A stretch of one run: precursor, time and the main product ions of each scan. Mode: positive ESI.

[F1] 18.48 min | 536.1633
147.0657 (21)
149.0448 (32)
167.0553 (2)
207.0323 (2)
221.0844 (13)
223.0636 (9)
225.0429 (2)
239.0950 (2)
281.0511 (100)
297.0826 (1)
299.0617 (40)
326.9659 (14)
341.0178 (16)
344.9766 (10)
355.0699 (2)
359.0285 (6)
415.0368 (43)
503.1078 (3)

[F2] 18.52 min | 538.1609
147.0654 (32)
149.0447 (52)
149.0623 (9)
151.0414 (16)
221.0841 (16)
223.0654 (9)
281.0510 (81)
282.0513 (42)
283.0481 (100)
299.0613 (33)
300.0616 (17)
301.0590 (39)
326.9644 (7)
327.9649 (7)
328.9630 (17)
341.0175 (9)
343.0151 (21)
346.9738 (12)
361.0262 (8)
415.0363 (10)
416.0363 (13)
417.0347 (68)

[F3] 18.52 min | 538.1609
281.0464 (9)
282.0168 (5)
283.0277 (11)
298.8791 (2)
300.9964 (2)
504.0813 (5)
505.0905 (43)
519.5297 (2)
520.3138 (13)
521.1152 (100)

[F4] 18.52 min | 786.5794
124.9997 (4)
127.0038 (1)
164.0087 (1)
184.0732 (100)
185.0767 (43)
186.0775 (43)
187.0810 (10)
188.0825 (1)
623.5060 (1)
645.4849 (4)

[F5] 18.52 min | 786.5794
184.0366 (100)
185.0382 (50)
186.0138 (52)
187.0420 (9)
188.1517 (3)
498.3779 (1)
499.4079 (2)
530.3035 (1)
645.5137 (14)
663.6076 (2)
743.5160 (18)

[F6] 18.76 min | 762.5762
124.9997 (4)
127.0039 (1)
184.0734 (100)
185.0769 (38)
186.0776 (37)
187.0812 (7)

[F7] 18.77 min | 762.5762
184.0672 (100)
185.0347 (42)
186.0297 (37)
187.0210 (6)
498.3054 (1)

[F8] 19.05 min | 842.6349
92.9925 (2)
104.1076 (2)
124.9985 (3)
146.9818 (23)
184.0731 (100)
184.9234 (2)
238.0249 (3)
238.2759 (3)
343.8454 (2)
369.2814 (3)
457.3254 (2)
513.2258 (3)
575.4827 (2)
577.7675 (3)
597.5635 (3)
637.5197 (11)
659.5007 (62)
783.4906 (12)

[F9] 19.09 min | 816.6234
184.0879 (100)
502.3687 (1)
504.4072 (2)
506.4139 (3)
550.3214 (14)
633.4910 (1)
674.8243 (4)
675.5115 (8)
756.5183 (3)
757.5167 (6)
758.6143 (22)
773.5712 (2)
784.6355 (1)
798.7312 (1)
799.6484 (1)

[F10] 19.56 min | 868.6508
184.1611 (1)
612.4321 (1)
685.5784 (2)
783.6635 (2)
808.5944 (7)
809.6527 (7)
810.5692 (100)
822.6532 (1)
833.5558 (2)
850.6918 (1)
851.6689 (1)

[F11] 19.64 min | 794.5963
184.0583 (100)
185.0363 (20)
186.0843 (5)
506.3452 (1)
507.4301 (2)
508.4004 (1)
526.3472 (4)
527.3426 (7)
528.3160 (4)
553.4137 (2)
554.3885 (1)
611.5058 (16)
734.5998 (2)
735.5127 (79)

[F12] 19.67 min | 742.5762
184.0786 (100)
184.9693 (3)
480.3484 (2)
502.3566 (9)
503.3600 (2)
601.5400 (39)
602.4874 (10)

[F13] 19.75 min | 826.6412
184.0852 (72)
464.4681 (11)
504.4165 (8)
528.3032 (9)
626.8528 (5)
627.6859 (4)
643.6328 (11)
675.4904 (4)
684.9247 (7)
685.6610 (5)
728.4817 (4)
749.6899 (4)
764.7263 (10)
766.6768 (7)
767.5326 (74)
768.5955 (100)
769.4738 (5)
790.8912 (5)
794.5804 (4)
795.6873 (4)
808.6028 (6)
817.6853 (7)

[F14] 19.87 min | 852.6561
184.1224 (7)
311.3669 (6)
464.2804 (8)
466.3920 (6)
478.3311 (12)
488.3076 (7)
490.3364 (7)
504.3051 (7)
579.5398 (7)
639.8394 (8)
669.7412 (8)
707.5185 (7)
791.5682 (12)
792.6328 (26)
793.5469 (100)
794.6392 (92)
816.6193 (12)
817.6522 (7)
820.4807 (6)
832.6531 (8)
833.6113 (7)
834.6680 (20)

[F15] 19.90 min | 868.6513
113.9380 (7)
147.8651 (7)
179.0034 (6)
184.0733 (100)
203.0019 (7)
254.9275 (6)
289.0404 (7)
321.9954 (6)
323.3984 (7)
336.8547 (8)
366.9199 (8)
576.6983 (7)

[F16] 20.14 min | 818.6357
184.0252 (24)
526.3559 (1)
578.4432 (2)
677.4853 (1)
689.8655 (1)
758.4832 (3)
759.5631 (19)
760.6451 (100)

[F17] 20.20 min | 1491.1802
713.5768 (2)
731.0109 (3)
731.6317 (53)
732.5870 (1)
745.5863 (3)
760.5999 (82)
761.5474 (3)
774.6102 (10)
863.6415 (1)
884.5630 (1)
914.6772 (2)
943.6483 (100)
944.6510 (3)
1432.0465 (1)

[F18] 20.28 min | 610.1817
147.0656 (10)
149.0448 (14)
207.0322 (2)
221.0843 (39)
225.0428 (2)
239.0949 (7)
266.9990 (22)
281.0511 (28)
285.0096 (21)
299.0617 (11)
326.9659 (5)
339.0385 (1)
341.0176 (2)
344.9764 (4)
355.0699 (100)
400.9845 (21)
415.0367 (11)
418.9950 (3)
489.0552 (2)

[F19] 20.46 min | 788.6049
184.0838 (100)
185.0596 (24)
186.1417 (10)
523.4437 (1)

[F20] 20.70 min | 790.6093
124.9994 (4)
127.0041 (1)
184.0731 (100)
185.0767 (40)
186.0774 (42)
187.0811 (9)
188.0814 (1)

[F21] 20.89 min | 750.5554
146.9812 (7)
184.0731 (100)
185.0765 (24)
186.0770 (6)
194.7680 (2)
198.0475 (2)
222.8068 (2)
264.7739 (2)
266.7879 (2)
269.1266 (2)
355.2560 (3)
480.9893 (3)
496.2369 (4)
499.5804 (2)
499.8437 (2)
587.5654 (3)
744.8715 (2)

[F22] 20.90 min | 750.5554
184.0615 (94)
185.0756 (23)
186.1284 (6)
359.2224 (18)
361.3049 (16)
364.3116 (100)
365.3156 (7)
387.2642 (37)
388.3448 (7)
390.3009 (52)
391.4324 (6)
392.2834 (57)
393.3891 (6)
609.6937 (12)
625.5754 (65)
626.5712 (67)
627.6396 (10)
663.4938 (33)
664.4688 (13)
706.6932 (8)
732.6663 (28)
733.5755 (7)

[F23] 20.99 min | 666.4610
184.0698 (1)
194.1867 (1)
255.1643 (1)
303.7904 (1)
327.0575 (1)
363.2018 (1)
440.2058 (8)
441.2098 (14)
442.2113 (9)
446.0758 (1)
495.2604 (3)
496.2693 (31)
497.2719 (100)
498.2748 (96)
514.3830 (1)
551.3104 (1)
552.3312 (10)
553.3354 (53)
554.3381 (89)
609.3985 (9)
610.4006 (34)
666.4662 (3)

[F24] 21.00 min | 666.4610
552.3407 (2)
553.3314 (9)
554.3419 (15)
608.4152 (4)
609.5433 (43)
610.4080 (100)
611.0716 (3)

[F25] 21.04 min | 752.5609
184.0343 (1)
363.2389 (19)
364.2534 (14)
365.3534 (1)
389.3134 (9)
390.2212 (58)
391.2401 (2)
392.2872 (2)
416.3568 (1)
611.5773 (100)
627.5951 (5)
664.5471 (2)
708.5987 (5)
733.4604 (1)
734.5500 (13)

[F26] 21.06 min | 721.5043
184.0817 (100)
185.0520 (14)
186.0817 (14)
187.0679 (3)
479.7457 (5)
481.3250 (3)
482.2166 (1)
596.5239 (6)
597.5616 (2)
663.2311 (12)

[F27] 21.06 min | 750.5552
184.0965 (70)
185.1230 (14)
359.3526 (5)
361.3708 (19)
364.2885 (14)
387.3120 (20)
390.2467 (100)
392.3226 (24)
393.0327 (3)
413.3181 (4)
484.1440 (4)
603.6822 (4)
608.4833 (5)
609.5637 (13)
625.5582 (32)
626.6459 (24)
663.4821 (36)
664.5855 (8)
690.7432 (5)
707.5372 (31)
732.5454 (27)
741.1208 (5)

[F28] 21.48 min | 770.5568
184.1371 (57)
184.9708 (3)
502.3632 (5)
508.3815 (1)
629.6611 (100)
630.4270 (45)
631.3007 (1)

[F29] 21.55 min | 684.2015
147.0656 (12)
149.0448 (18)
207.0324 (12)
221.0843 (40)
223.0635 (5)
225.0429 (17)
239.0949 (7)
266.2842 (9)
266.9989 (11)
281.0510 (18)
285.0095 (10)
295.1030 (3)
299.0617 (7)
337.2740 (4)
341.0176 (100)
355.0700 (54)
359.0284 (41)
400.9846 (14)
415.0365 (3)
418.9946 (2)
429.0882 (33)
475.0029 (6)

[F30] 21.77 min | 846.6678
184.0418 (19)
506.3077 (1)
526.3680 (1)
704.1826 (1)
785.6910 (1)
786.6302 (12)
787.5778 (15)
788.6329 (100)
828.7957 (2)

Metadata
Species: Homo sapiens
This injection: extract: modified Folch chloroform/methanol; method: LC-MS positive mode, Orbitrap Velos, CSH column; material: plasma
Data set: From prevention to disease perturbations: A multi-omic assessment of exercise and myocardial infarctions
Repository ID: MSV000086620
